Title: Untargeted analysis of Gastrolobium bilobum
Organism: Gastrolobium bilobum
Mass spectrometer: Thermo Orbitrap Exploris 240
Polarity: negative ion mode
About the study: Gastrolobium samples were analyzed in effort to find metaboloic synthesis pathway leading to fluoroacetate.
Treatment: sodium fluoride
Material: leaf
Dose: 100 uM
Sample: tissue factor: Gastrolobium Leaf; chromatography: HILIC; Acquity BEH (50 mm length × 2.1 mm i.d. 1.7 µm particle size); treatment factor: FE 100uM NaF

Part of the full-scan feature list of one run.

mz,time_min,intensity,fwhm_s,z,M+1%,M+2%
182.0662,1.95,6.3e4,2,-,-,-
368.9617,1.95,6.0e4,2,-,-,-
214.0835,1.95,5.6e4,2,-,-,-
217.1194,1.95,6.8e4,1,-,-,-
204.0855,1.95,5.8e4,12,-,-,-
93.0079,1.95,4.9e5,5,-,-,-
323.0597,1.95,1.2e5,2,-,-,-
307.0646,1.95,7.9e4,2,-,-,-
129.9363,1.96,1.5e5,1,-,-,-
229.0484,1.96,1.1e5,2,-,-,-
61.9884,1.96,5.8e5,1,-,-,-
144.9235,1.96,4.1e5,1,-,-,-
100.9336,1.96,3.7e5,1,-,-,-
215.0328,1.96,6.8e4,2,-,-,-
173.9262,1.96,3.8e5,2,-,-,-
182.9778,1.96,7.0e4,5,-,-,-
329.1091,1.97,3.9e5,1,1,11,-
397.0966,1.97,1.0e5,1,-,-,-
308.0988,1.97,1.0e5,1,-,-,-
202.0357,1.97,8.0e4,1,-,-,-
530.8656,1.97,6.2e4,2,-,-,-
283.1037,1.97,5.7e4,2,-,-,-
136.8631,1.97,4.0e5,1,-,-,-
394.8906,1.97,2.9e5,2,-,-,-
411.1123,1.97,9.3e4,1,-,-,-
344.1280,1.97,6.4e4,1,-,-,-
346.0993,1.97,5.8e4,1,-,-,-
98.9068,1.97,1.2e5,2,-,-,-
155.8742,1.97,1.1e5,2,-,-,-
157.8720,1.97,7.6e4,2,-,-,-
68.9958,1.97,1.2e5,2,-,-,-
116.9286,1.97,9.7e4,3,-,-,-
138.8602,1.97,7.2e4,1,-,-,-
462.8783,1.98,9.5e4,2,-,-,-
194.9058,1.98,5.5e4,3,-,-,-
337.0778,1.98,3.9e5,1,1,12,-
387.1146,1.98,2.0e5,1,-,-,-
217.0330,1.98,1.8e5,2,-,-,-
218.9638,1.98,8.3e4,2,-,-,-
211.0823,1.99,1.4e5,1,-,-,-
